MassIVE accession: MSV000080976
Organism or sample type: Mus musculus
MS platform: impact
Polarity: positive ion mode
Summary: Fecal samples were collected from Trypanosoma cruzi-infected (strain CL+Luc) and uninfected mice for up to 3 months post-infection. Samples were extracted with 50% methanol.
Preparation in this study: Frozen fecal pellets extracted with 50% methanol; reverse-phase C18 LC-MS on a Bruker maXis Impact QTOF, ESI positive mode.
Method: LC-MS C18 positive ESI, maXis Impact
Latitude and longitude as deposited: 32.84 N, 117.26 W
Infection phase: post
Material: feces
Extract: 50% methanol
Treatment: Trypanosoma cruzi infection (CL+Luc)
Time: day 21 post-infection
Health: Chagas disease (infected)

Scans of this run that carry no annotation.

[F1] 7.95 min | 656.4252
103.0459 3
117.0984 4
131.0755 2
133.0914 1
175.1376 4
233.1782 1
313.2057 1
331.2158 1
361.1830 1
371.2334 1
389.2533 3
419.2303 2
429.2853 2
477.2682 1
535.3231 2
593.3505 2
594.3575 1
596.0579 1
596.3902 2
596.7228 1
620.4141 1
627.4164 2
627.9208 1
628.4116 1
651.3911 2
653.7134 2
654.3936 2
656.4247 100

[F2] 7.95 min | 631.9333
59.0596 18
103.0461 49
108.0909 22
115.0815 20
117.0965 100
131.0731 19
157.1090 22
157.1261 19
175.1382 89
186.1299 28
233.1798 22
313.1996 24
331.2099 29
375.2004 58
377.2159 21
433.2374 31
447.2927 29
491.2881 34
549.3337 45
571.7095 18
577.0500 21
605.4104 54
605.9006 29
607.3696 39
628.4116 36
628.9247 29
629.3866 23
630.3806 23

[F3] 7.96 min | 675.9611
87.0521 19
99.0870 48
103.0452 33
117.0998 45
131.0748 54
133.0924 23
157.1045 21
157.1293 29
163.1002 20
165.0847 25
175.1381 44
215.1492 18
233.1779 19
331.2127 18
347.1669 28
367.1934 18
405.2148 22
579.3399 40
621.4175 24
637.3672 31
649.4352 71
649.9377 32
672.4464 100
672.9617 37
673.0693 20
673.4146 43
673.4570 35
674.4122 45

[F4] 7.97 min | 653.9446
99.0857 25
101.1007 25
103.0471 37
115.0831 35
117.0963 99
131.0744 48
175.1378 76
233.1698 24
313.2063 22
361.1806 39
419.2204 37
477.2754 45
535.3094 30
593.3518 25
596.0649 56
596.3997 45
596.7299 35
621.4150 24
627.4172 33
627.9368 38
650.4356 100
650.9272 38
651.4070 72
652.3876 45

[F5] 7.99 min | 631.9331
87.0495 29
103.0447 52
117.0965 100
133.0892 35
157.1091 39
157.1316 28
175.1397 56
233.1801 42
313.2008 41
331.2149 37
353.2331 28
375.2003 39
389.2529 48
433.2422 61
491.2910 67
549.3194 49
577.0447 31
605.4074 35
605.9120 68
607.3745 73
608.3638 31
628.3718 34
628.4178 52
628.9066 39
629.3752 57
629.4227 37
629.7059 30
630.3701 36

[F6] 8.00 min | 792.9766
117.0968 9
157.1275 4
175.1389 9
186.1299 4
210.0480 6
233.1792 4
322.0983 4
331.2093 3
380.1372 9
438.1790 15
439.1859 3
496.2196 9
497.2249 4
554.2608 8
603.4091 3
612.3049 4
632.4357 5
661.4564 6
781.9822 53
782.4839 52
782.9846 27
783.4882 9
789.5215 4
789.9682 13
790.4714 15
790.9665 9
791.4726 4
792.9751 100

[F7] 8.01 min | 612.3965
81.0383 1
115.0804 1
117.0974 4
131.0775 2
157.1095 1
157.1230 1
175.1389 2
255.1613 1
279.2356 1
291.2186 1
313.1974 2
331.1816 2
371.2441 1
389.2111 1
389.2561 2
447.2577 1
505.3181 1
545.3683 1
552.0317 2
552.3726 1
552.7077 2
563.3455 1
583.3959 3
583.9006 1
584.3945 1
610.0242 3
612.3972 100

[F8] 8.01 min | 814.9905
117.0965 5
175.1385 5
186.1300 3
233.1768 4
366.1211 9
424.1637 17
482.2047 10
540.2433 9
562.8235 3
598.2911 5
632.4374 3
661.4520 4
690.4703 3
728.4984 13
729.0056 9
729.5006 5
803.9960 62
804.4991 53
804.9978 31
805.5035 12
806.0014 5
811.0333 3
811.5405 4
811.9796 14
812.4818 14
812.9791 7
813.4749 3
814.9865 100

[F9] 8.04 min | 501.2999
197.0863 3
483.3485 2
498.3667 2
499.3462 23
501.2997 100

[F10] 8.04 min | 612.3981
99.0864 1
117.0610 2
117.0977 4
157.1077 2
175.1412 2
186.1279 2
233.1803 2
255.1585 1
313.2105 2
331.1704 1
371.2382 1
389.2174 2
389.2503 2
390.2458 1
447.2612 2
505.2958 2
552.0462 1
552.3642 1
563.3403 2
564.3357 1
576.3824 1
583.3389 1
583.3976 5
583.8974 4
584.3940 1
609.6965 1
610.3596 1
612.3973 100

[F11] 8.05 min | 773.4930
87.0509 2
99.0865 1
103.0452 2
115.0830 2
117.0972 7
157.1103 3
175.1381 7
186.1295 4
233.1784 4
313.2029 2
331.2138 2
363.1638 2
371.2461 2
389.2550 3
421.2000 2
447.2953 2
479.2476 2
487.3268 2
505.3398 2
537.2898 2
540.2484 1
595.3246 2
653.3722 2
711.4133 3
769.4599 3
770.4534 1
771.4716 1
773.4982 100

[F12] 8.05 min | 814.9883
117.0976 10
175.1375 11
210.0480 4
233.1789 4
313.2047 3
366.1225 9
424.1614 13
447.2919 4
482.2051 12
540.2455 8
598.2884 5
632.4315 4
661.4562 4
661.9557 4
728.5021 27
729.0001 15
729.5017 10
803.9969 61
804.4998 54
804.9988 30
805.5014 11
806.0030 4
811.0278 5
811.5315 8
811.9760 12
812.4756 9
812.9845 7
814.9881 100

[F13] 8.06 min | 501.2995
498.3655 3
499.2808 7
499.3431 58
501.2995 100

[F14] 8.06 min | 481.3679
107.0929 6
135.1219 4
147.1229 3
165.0953 3
187.0804 6
199.0824 3
225.0475 2
396.2996 2
451.3582 3
479.3148 57
479.3456 44
481.3669 100

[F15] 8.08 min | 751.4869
87.0507 2
99.0872 2
103.0462 3
115.0818 1
117.0975 7
131.0756 1
151.0741 2
157.1095 2
157.1275 2
175.1389 6
186.1290 4
233.1790 3
313.2063 2
319.1397 2
377.1814 2
389.2523 3
435.2215 1
447.2974 1
493.2672 1
551.2980 2
609.3508 2
610.3470 1
667.3869 3
722.4867 2
722.9842 1
725.4301 2
748.4509 1
751.4855 100

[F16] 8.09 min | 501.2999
498.3720 6
499.2940 13
499.3428 67
501.2993 100

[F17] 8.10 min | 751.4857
99.0873 3
103.0457 2
115.0802 1
117.0974 7
131.0771 2
151.0710 1
157.1086 3
175.1391 5
180.0930 1
186.1299 3
215.1515 1
233.1773 3
244.1708 1
291.2214 1
313.1991 1
319.1387 2
377.1790 3
389.2565 2
435.2226 2
447.2942 2
551.3066 2
609.3475 2
667.3911 2
725.4304 4
726.4428 1
748.4853 1
749.4924 1
751.4853 100

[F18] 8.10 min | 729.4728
81.0389 1
87.0525 1
103.0457 2
108.0905 1
115.0809 2
117.0978 7
131.0795 1
157.1095 2
157.1263 2
158.0808 2
175.1383 5
186.1274 2
233.1787 3
275.1154 1
313.2055 2
331.2167 1
333.1542 1
371.2409 2
389.2527 2
391.1967 2
447.2925 1
449.2447 1
507.2823 2
565.3224 2
623.3615 2
681.3994 3
700.4623 2
729.4722 100

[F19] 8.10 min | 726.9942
81.0387 21
87.0502 18
99.0883 35
103.0480 28
115.0834 21
117.0966 100
131.0778 18
133.0958 18
157.1109 33
157.1268 24
175.1373 63
177.1219 20
186.1287 24
233.1790 46
333.1555 19
371.2403 21
389.2502 36
391.2017 18
447.2962 26
449.2380 32
507.2806 41
565.3251 27
623.3674 18
681.3979 22
700.4723 22
723.4866 43
723.9722 32
725.4825 30

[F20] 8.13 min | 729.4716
87.0522 3
89.0658 1
99.0896 2
103.0444 2
117.0978 9
131.0759 4
157.1105 2
158.0798 2
175.1379 4
186.1292 3
233.1794 2
293.1620 1
331.2143 2
333.1507 2
389.2518 2
390.2583 1
391.1981 2
447.2921 1
449.2372 1
507.2809 2
565.3214 2
621.4275 2
623.3603 2
681.3967 3
700.4765 2
700.9777 1
727.5016 1
729.4722 100

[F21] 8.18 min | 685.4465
99.0872 2
103.0424 2
117.0966 5
131.0779 2
133.0952 2
157.1264 5
175.1388 4
331.2104 3
361.1926 3
419.2313 2
447.2843 3
477.2703 2
535.3076 3
625.4013 5
625.7474 3
626.0812 2
649.9194 2
682.4423 2
683.4350 2
683.4778 2
685.4459 100

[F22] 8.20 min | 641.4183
108.0901 1
117.0610 2
117.0964 5
131.0744 2
175.1378 7
186.1266 2
210.0463 2
233.1748 2
255.1599 3
331.2177 1
389.2498 2
542.2623 1
545.3592 2
563.3384 2
581.0469 2
581.3806 8
581.7202 7
582.0499 2
582.3913 2
586.3916 2
586.7250 3
612.4114 7
612.9135 4
621.3787 3
636.3852 2
639.4038 2
639.7043 2
641.4177 100

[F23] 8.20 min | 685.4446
99.0873 3
117.0953 9
131.0743 6
157.1120 3
175.1404 3
233.1801 5
361.1837 3
447.3035 3
563.3878 3
593.3477 3
625.4138 6
625.7572 3
626.0745 2
630.0728 5
630.4054 4
651.3931 5
652.4009 2
683.4182 3
685.4435 100

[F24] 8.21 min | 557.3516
103.0456 8
115.0824 7
117.0989 16
173.0864 6
175.1351 14
197.1204 6
233.1819 7
313.1994 8
331.2106 7
371.2423 7
389.2525 15
407.1996 7
447.2932 11
465.2213 6
476.2759 8
505.3022 6
523.2797 6
534.3220 7
554.3690 9
555.6636 7
557.3527 100

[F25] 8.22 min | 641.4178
87.0518 1
99.0866 1
117.0969 3
157.1288 1
175.1374 4
233.1804 1
313.1985 2
331.1738 1
371.2398 2
389.2159 2
389.2539 2
429.2901 1
447.2607 2
447.2956 2
505.2962 2
563.3405 3
564.3395 1
581.3868 4
581.7204 3
582.0548 1
586.0587 2
612.4088 5
612.9147 3
613.4140 1
621.3881 3
639.0446 2
639.3914 1
641.4188 100

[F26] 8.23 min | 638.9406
87.0505 34
115.0834 42
117.0592 33
117.0973 87
133.0915 36
157.1098 25
157.1264 29
175.1375 74
176.1416 38
255.1524 24
313.2007 26
332.1819 26
389.2159 36
438.1769 29
447.2604 52
505.2957 32
563.3449 57
581.2333 28
581.3794 72
581.7215 71
612.4162 81
612.9105 53
621.3835 55
635.4078 100
635.7311 92
636.0648 57
636.3995 60
636.7242 28

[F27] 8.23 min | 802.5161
99.0871 4
108.0910 2
115.0806 3
117.0974 13
131.0769 2
157.1097 4
157.1276 4
173.0834 2
175.1378 8
186.1285 5
215.1514 3
233.1784 4
313.2004 2
331.2092 3
363.1593 2
383.3285 2
389.2546 4
401.3434 16
402.3452 4
447.2954 4
505.3372 3
537.2898 2
595.3339 3
653.3777 4
711.4175 3
769.4615 4
796.9819 2
802.5187 100

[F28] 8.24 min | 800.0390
87.0506 15
103.0442 16
115.0811 25
117.0964 100
131.0776 14
157.1261 38
175.1371 57
186.1279 23
233.1777 33
313.1997 19
363.1651 16
389.2549 18
401.3438 93
402.3484 14
421.2062 14
429.2829 14
447.2921 21
505.3374 15
537.2899 13
653.3701 18
711.4086 19
769.4540 28
770.4584 14
796.0358 13
796.5281 37
796.9660 13
797.0310 21
797.5206 14

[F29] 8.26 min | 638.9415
99.0869 38
117.0589 23
117.0980 52
175.1389 41
186.1366 16
233.1770 17
313.2050 15
371.2433 15
389.2476 22
390.2158 15
393.0864 33
447.2888 30
448.2650 20
505.3012 26
525.1754 40
563.3499 36
581.2446 88
581.3795 25
581.7175 28
582.2460 15
612.4146 73
612.9155 42
635.4108 100
635.7339 60
636.0726 30
636.4066 24
637.3102 17
637.4034 16

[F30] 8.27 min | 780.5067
81.0399 2
87.0505 1
99.0870 2
103.0462 2
115.0811 1
117.0983 8
157.1094 3
157.1263 2
175.1380 6
186.1292 4
215.1491 2
233.1805 2
291.2174 1
313.2050 2
319.1449 2
331.2119 1
371.2383 1
377.1790 2
389.2536 3
447.2938 2
493.2654 2
505.3314 1
551.3155 1
563.3843 2
609.3394 2
667.3853 2
725.4300 3
780.5059 100

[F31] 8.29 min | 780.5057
87.0519 3
99.0865 4
103.0429 2
115.0818 4
117.0978 9
131.0773 4
151.0710 2
157.1090 6
175.1384 7
186.1283 3
215.1510 2
233.1791 3
255.1597 2
313.2044 2
319.1417 2
331.2129 4
377.1790 3
389.2524 3
435.2216 2
447.2969 3
448.3011 2
551.3068 3
603.4155 2
609.3369 2
667.3787 2
668.3887 1
725.4249 3
780.5044 100

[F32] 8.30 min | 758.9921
99.0849 3
103.0455 3
115.0806 3
117.0974 11
157.1118 2
157.1229 2
175.1387 7
177.1197 2
186.1282 2
233.1779 5
255.1572 2
331.2106 2
333.1552 3
389.2556 3
391.1943 2
447.2961 4
448.3008 2
449.2312 2
503.3233 2
505.3317 2
507.2743 2
565.3182 2
623.3636 4
681.4025 3
729.4783 2
739.4492 3
757.4708 3
758.9923 100

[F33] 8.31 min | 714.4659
87.0499 1
117.0972 7
131.0778 2
172.0922 1
175.1375 6
186.1293 2
201.1177 1
205.1125 1
259.1611 1
303.1458 1
306.2828 1
313.2055 2
331.2126 2
361.1967 1
389.2538 4
419.2282 1
447.2961 2
477.2770 2
487.3231 1
505.3398 1
535.3099 2
593.3539 3
651.3912 3
652.3925 2
709.4347 3
712.0909 1
712.4421 1
714.4669 100

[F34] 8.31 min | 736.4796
87.0538 1
99.0866 4
103.0466 2
115.0816 2
117.0953 5
147.0761 1
157.1104 3
157.1278 5
175.1391 6
186.1270 4
233.1770 5
291.2177 1
313.2000 3
331.2094 1
337.2724 2
371.2433 2
389.2563 3
405.2133 2
447.2917 2
463.2496 2
579.3409 2
637.3868 2
678.7849 1
679.1107 2
695.4047 2
707.9717 1
734.9703 2
736.4788 100

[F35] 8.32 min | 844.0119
117.0969 12
175.1373 10
210.0465 6
233.1785 6
366.1246 9
424.1656 16
425.1697 4
447.2904 4
482.2043 14
483.2055 5
540.2438 11
598.2872 5
661.4545 5
757.5200 24
758.0189 17
758.5209 8
759.0322 4
833.0184 76
833.5204 60
834.0188 33
834.5217 19
835.0240 4
840.0274 7
840.5403 8
841.0040 9
841.5036 6
842.0106 5
844.0092 100

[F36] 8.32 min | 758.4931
87.0503 3
99.0874 3
103.0463 3
115.0804 3
117.0967 5
131.0762 3
157.1096 3
157.1239 4
175.1393 9
176.1418 2
186.1281 3
233.1779 6
291.2184 2
331.2116 2
333.1505 2
389.2573 4
391.2009 3
447.2897 2
449.2406 2
565.3229 2
623.3620 4
624.3598 2
681.4008 3
698.4748 2
707.4771 2
739.4340 3
755.4619 2
758.4916 100

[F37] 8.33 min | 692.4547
81.0389 2
99.0864 2
117.0958 4
157.1109 1
175.1380 6
186.1281 2
233.1794 3
313.2070 2
375.2041 2
389.2575 2
433.2428 2
447.2948 2
487.3298 1
549.3273 2
550.3229 2
607.3680 3
630.0916 2
630.4107 2
634.7514 2
635.0789 2
635.4182 1
663.4539 2
663.9589 2
665.4083 2
666.4070 1
689.0833 1
689.4410 2
692.4526 100

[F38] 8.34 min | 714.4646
103.0441 3
115.0819 1
117.0979 7
118.0994 2
131.0768 1
147.0671 1
157.1090 4
175.1390 3
186.1284 3
233.1815 2
306.2811 1
361.1893 2
371.2433 2
389.2513 2
419.2203 1
447.2949 4
477.2704 2
505.3416 1
535.3129 2
545.3714 1
593.3579 2
651.4035 3
685.4622 2
685.9725 2
709.4319 2
712.0898 1
712.9529 1
714.4660 100

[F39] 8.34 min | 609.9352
81.0395 10
117.0964 38
133.0938 9
157.1266 9
175.1383 25
177.1259 6
186.1305 11
233.1814 21
313.2006 16
331.2167 7
371.2445 9
387.2363 8
389.2544 37
447.2952 26
448.2977 12
505.3382 25
561.3510 6
563.3739 11
564.3822 7
606.3858 76
606.7205 100
607.0503 43
607.3812 21
607.7232 11

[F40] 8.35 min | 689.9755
99.0901 33
103.0449 24
117.0955 92
133.0904 29
157.1265 27
175.1387 100
186.1297 30
233.1802 43
291.2244 21
313.2046 22
317.1586 21
375.1999 22
389.2513 40
433.2442 27
447.2906 56
491.2914 27
505.3477 21
549.3265 46
607.3699 37
630.0833 50
630.4194 51
630.7457 24
635.0913 42
663.9573 32
665.4105 45
685.0735 25
685.4185 32
686.4487 29

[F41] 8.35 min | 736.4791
81.0385 3
87.0499 4
99.0877 2
103.0476 4
115.0813 4
117.0960 11
131.0781 6
157.1087 4
157.1296 2
165.0901 3
175.1370 10
177.1204 3
233.1806 4
313.1983 5
331.2126 3
371.2427 3
389.2517 6
405.2134 3
447.2972 4
463.2558 3
505.3291 2
521.2890 4
579.3338 3
637.3748 4
674.7778 4
679.4546 4
695.4380 2
736.4781 100

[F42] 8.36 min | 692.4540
99.0869 2
103.0464 2
117.0960 7
157.1096 1
157.1273 2
175.1400 4
186.1287 3
233.1790 1
313.2065 2
331.2153 1
375.2018 2
389.2517 2
433.2449 3
447.2932 2
491.2819 3
505.3386 2
549.3316 3
607.3729 2
630.0773 1
630.4186 2
630.7501 1
634.7572 2
635.0928 2
663.4621 1
663.9531 2
665.4093 3
689.4300 1
692.4527 100

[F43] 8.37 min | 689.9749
103.0464 25
115.0811 25
117.0972 51
133.0918 23
157.1272 25
175.1371 100
233.1790 27
313.2023 23
375.2013 25
389.2469 29
429.2865 25
433.2457 51
447.2937 31
491.2873 35
549.3214 33
607.3680 28
630.0902 60
630.4210 35
630.7523 32
663.4580 24
665.4119 34
666.4114 30
681.4448 23
686.4646 26
686.9707 24
687.3958 21
687.4540 24
688.4244 23

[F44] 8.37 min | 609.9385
109.1069 9
117.0969 21
121.1076 10
123.1218 13
135.1237 9
137.1369 7
147.1234 15
149.1376 12
163.1552 9
177.1692 8
179.1849 11
189.1682 11
203.1850 11
229.1983 8
243.2153 9
257.2338 15
285.2609 12
313.2029 9
369.3548 100
370.3592 34
389.2506 9
447.2963 18
505.3415 10
563.3770 8
606.3893 43
606.7192 37
607.0548 23
607.3805 13

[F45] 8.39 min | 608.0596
95.0915 9
117.0970 18
123.1246 13
135.1229 8
137.1386 10
149.1371 7
163.1525 9
175.1391 15
189.1702 17
191.1831 11
203.1851 10
215.1850 7
217.2016 8
243.2168 10
257.2303 12
285.2625 15
313.2056 7
313.2943 7
331.2125 7
369.3549 75
370.3590 23
389.2550 14
447.2962 18
505.3385 10
546.7067 9
563.3753 9
606.0507 96
606.3865 100

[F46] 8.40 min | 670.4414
99.0885 3
117.0967 7
157.1072 3
157.1292 2
175.0998 2
175.1384 4
210.0508 3
215.1499 2
233.1775 4
331.2161 3
359.2312 2
389.2200 5
447.2545 2
447.2886 3
505.3044 3
506.2996 2
507.3156 2
563.3342 2
610.0594 2
610.4094 3
615.4116 3
621.3901 2
653.4103 2
667.7303 3
668.0640 2
668.4115 6
668.7540 2
670.4398 100

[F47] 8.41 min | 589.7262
87.0506 16
103.0454 19
115.0825 19
117.0977 40
151.0725 14
157.1250 13
175.1375 23
255.1607 16
313.2041 13
331.2105 16
338.0865 11
371.2454 14
389.2544 36
447.2939 24
487.3224 12
505.3335 13
509.2625 18
532.0236 25
532.3563 13
532.6827 11
563.3787 12
586.7202 100
587.0503 68
587.3316 14
587.3917 63
587.5521 22
587.7241 19

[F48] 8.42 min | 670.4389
99.0865 2
117.0614 2
117.0977 5
157.1077 2
157.1280 2
175.1022 2
175.1370 2
186.1282 2
233.1805 2
313.2012 2
331.1785 2
331.2143 2
389.2194 2
447.2660 2
447.2906 3
505.3171 2
563.3436 2
610.0805 2
610.4098 2
615.4103 2
621.3823 4
641.4437 4
641.9373 2
667.7303 4
668.0614 4
668.4022 2
668.7351 3
670.4393 100

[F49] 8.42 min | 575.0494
103.0454 18
117.0957 70
131.0788 11
175.1371 22
233.1788 11
313.2054 15
331.2130 19
389.2234 14
389.2566 39
390.2584 13
407.1898 21
418.2385 13
429.2914 17
447.2961 31
465.2301 17
476.2821 20
505.3318 18
534.3190 12
563.3591 18
564.3677 11
571.6899 29
572.0372 100
572.3697 60
572.7090 30
573.0101 23
573.0445 22
573.3465 18
573.3770 19

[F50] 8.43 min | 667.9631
117.0591 29
117.0968 73
157.1266 32
175.1378 88
186.1308 27
210.0492 26
313.2074 30
389.2204 69
389.2560 54
447.2605 43
505.3360 26
563.3435 45
605.7300 30
606.0690 40
610.0755 51
610.4083 30
621.3791 42
641.4355 49
641.9389 32
642.4376 26
660.4017 28
660.7433 23
664.4511 23
664.7627 72
665.0958 100
665.4397 46
665.7717 31
666.1027 29

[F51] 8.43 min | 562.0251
103.0455 8
117.0959 12
157.1246 4
175.1371 12
233.1797 6
313.2025 11
331.2190 6
363.1654 8
371.2433 5
389.2557 15
421.2077 9
425.2470 5
447.2937 11
454.2644 4
505.3381 6
512.3051 5
541.3276 5
559.1326 30
559.3995 14
560.1323 19
560.4053 10
562.0248 100
